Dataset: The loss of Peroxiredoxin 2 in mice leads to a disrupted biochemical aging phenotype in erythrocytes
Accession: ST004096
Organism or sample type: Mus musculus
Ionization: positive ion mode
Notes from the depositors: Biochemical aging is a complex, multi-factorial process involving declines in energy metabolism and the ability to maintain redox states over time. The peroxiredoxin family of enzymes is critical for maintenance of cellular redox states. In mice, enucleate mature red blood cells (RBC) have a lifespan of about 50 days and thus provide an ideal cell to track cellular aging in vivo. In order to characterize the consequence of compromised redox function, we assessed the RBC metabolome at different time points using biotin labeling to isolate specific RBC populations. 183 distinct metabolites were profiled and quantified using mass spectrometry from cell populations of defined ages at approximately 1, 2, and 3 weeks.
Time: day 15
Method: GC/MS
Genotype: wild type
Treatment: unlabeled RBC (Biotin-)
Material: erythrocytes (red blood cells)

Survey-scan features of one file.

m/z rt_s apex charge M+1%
51.1 219 7.5e4 - -
53.0 219 6.1e4 - -
84.0 220 1.1e5 - -
54.1 220 8.6e4 - -
116.2 220 2.7e5 - -
57.1 220 1.9e5 - -
173.2 220 1.6e5 1 21
98.0 220 7.1e4 - -
68.2 220 6.6e4 - -
102.1 220 1.5e5 - -
157.2 220 1.3e5 - -
101.1 220 9.6e4 - -
114.3 220 8.6e4 - -
172.4 220 6.5e4 - -
128.5 220 1.4e5 - -
186.1 221 6.2e4 - -
143.1 221 6.5e4 - -
278.7 221 7.0e4 - -
208.1 221 2.0e5 - -
120.1 221 1.8e5 - -
249.2 221 1.6e5 - -
279.7 221 1.5e5 - -
190.3 221 1.0e5 - -
267.2 221 1.0e5 1 17
252.1 221 8.4e4 - -
193.0 222 2.1e5 - -
119.1 222 1.6e5 - -
105.1 222 1.3e5 - -
251.0 222 7.1e4 - -
161.2 222 8.4e4 - -
83.0 222 7.7e4 - -
190.1 223 2.5e5 - -
218.8 223 2.0e5 - -
176.2 223 1.8e5 - -
132.1 223 1.8e5 - -
203.9 223 1.6e5 - -
146.1 223 1.5e5 - -
116.1 223 1.4e5 - -
177.1 223 1.4e5 - -
95.0 223 1.4e5 - -
216.5 223 9.0e4 - -
100.9 223 7.7e4 - -
118.2 223 6.8e4 - -
85.1 223 6.7e4 - -
115.0 223 2.4e5 - -
117.1 223 2.1e5 - -
174.0 223 1.7e5 - -
261.7 223 1.5e5 - -
145.1 223 1.4e5 - -
209.2 223 1.3e5 - -
101.2 223 1.1e5 - -
203.2 223 8.8e4 - -
261.1 223 6.5e4 - -
96.9 223 6.2e4 - -
102.9 223 1.3e5 - -
88.1 223 6.7e4 - -
144.4 223 6.4e4 - -
206.1 225 8.8e4 - -
119.2 225 6.5e4 - -
51.0 225 7.6e4 - -
105.1 226 1.7e5 - -
280.6 226 1.2e5 - -
206.6 227 1.7e5 - -
103.0 227 6.8e4 - -
148.3 227 6.3e4 - -
190.2 228 8.4e4 - -
143.1 228 6.3e4 - -
187.3 228 7.2e4 - -
50.3 228 6.4e4 - -
191.8 228 1.6e5 - -
170.3 228 7.9e4 - -
130.5 228 6.0e4 - -
205.2 229 6.2e4 - -
169.7 229 7.6e4 - -
116.2 229 8.1e4 - -
249.1 230 7.4e4 - -
170.1 230 7.5e4 - -
117.1 231 8.5e4 - -
131.1 231 7.8e4 - -
146.4 231 1.4e5 - -
194.1 231 6.6e4 - -
176.9 231 6.0e4 - -
142.1 231 1.7e5 - -
156.1 231 1.0e5 - -
168.8 232 1.5e5 - -
198.2 232 1.3e5 - -
97.2 232 8.3e4 - -
126.8 232 7.2e4 - -
125.1 232 6.1e4 - -
70.0 233 2.2e5 - -
78.0 233 2.1e5 - -
54.1 233 1.2e5 - -
55.0 233 1.1e5 - -
182.0 233 7.0e4 - -
113.8 233 6.7e4 - -
114.2 233 1.4e5 - -
84.2 233 9.2e4 - -
96.4 234 7.3e4 - -
120.1 234 2.7e5 - -
280.5 234 8.7e4 - -
103.2 234 8.3e4 - -
99.4 234 6.4e4 - -
105.1 234 2.6e5 - -
119.0 234 1.5e5 - -
66.1 234 8.8e4 - -
102.9 234 7.1e4 - -
187.4 235 7.9e4 - -
104.3 235 7.8e4 - -
189.0 236 7.9e4 - -
204.6 236 6.0e4 - -
132.9 236 1.1e5 - -
170.1 236 1.1e5 - -
187.7 237 1.1e5 - -
142.9 237 7.2e4 - -
71.0 237 6.1e4 - -
129.0 237 2.8e5 - -
76.0 237 2.3e5 - -
133.3 237 8.7e4 - -
157.1 237 2.4e5 1 18
190.2 237 8.7e4 - -
282.2 238 7.2e4 - -
96.1 239 7.5e4 - -
57.1 239 9.5e4 - -
146.1 240 7.5e4 - -
145.6 241 6.0e4 - -
56.4 241 6.2e4 - -
265.1 242 6.3e4 - -
96.0 242 7.2e4 - -
96.7 243 9.3e4 - -
100.2 243 7.1e4 - -
188.0 243 2.1e5 - -
84.1 243 1.1e5 - -
248.1 243 1.3e5 - -
87.1 243 1.1e5 - -
86.4 244 8.5e4 - -
130.3 244 1.2e5 - -
224.1 245 2.8e5 1 23
58.1 245 2.5e5 - -
76.1 245 2.4e5 - -
135.1 245 2.4e5 - -
191.1 245 2.0e5 - -
137.1 245 1.8e5 1 13
189.1 245 1.7e5 - -
103.0 245 1.5e5 - -
268.2 245 1.5e5 - -
120.1 245 1.3e5 - -
99.2 245 1.3e5 - -
119.1 245 1.1e5 - -
68.7 245 1.1e5 - -
159.1 245 1.0e5 - -
190.2 245 8.8e4 - -
121.0 245 8.7e4 - -
250.1 245 8.2e4 - -
204.9 245 7.3e4 - -
167.0 245 6.9e4 - -
118.1 245 6.8e4 - -
115.0 245 2.7e5 - -
117.0 245 2.4e5 - -
132.1 245 2.3e5 - -
316.2 245 1.9e5 1 27
144.1 245 1.9e5 - -
71.2 245 1.9e5 - -
265.1 245 1.6e5 - -
70.0 245 1.6e5 - -
178.0 245 1.5e5 1 23
206.4 245 1.4e5 - -
172.5 245 1.2e5 - -
134.1 245 1.2e5 - -
196.1 245 1.1e5 - -
205.3 245 9.7e4 - -
104.9 245 9.3e4 - -
143.0 245 8.3e4 - -
57.1 245 8.2e4 - -
160.1 245 7.8e4 - -
123.1 245 7.4e4 - -
121.9 245 6.8e4 - -
85.1 245 6.7e4 - -
177.0 245 6.5e4 - -
116.0 245 1.0e5 - -
96.1 245 1.1e5 - -
282.2 245 9.7e4 - -
66.1 246 8.1e4 - -
99.7 246 7.8e4 - -
194.2 246 6.0e4 - -
187.6 246 1.4e5 - -
110.1 247 1.1e5 - -
55.1 247 8.9e4 - -
169.9 247 8.2e4 - -
84.1 247 7.3e4 - -
102.0 247 1.6e5 - -
56.1 247 1.3e5 - -
67.1 247 9.3e4 - -
131.2 247 7.9e4 - -
52.5 247 6.6e4 - -
82.1 247 6.0e4 - -
125.1 247 1.6e5 - -
206.4 248 8.7e4 - -
115.0 248 8.8e4 - -
146.6 248 2.1e5 - -
95.3 248 6.1e4 - -
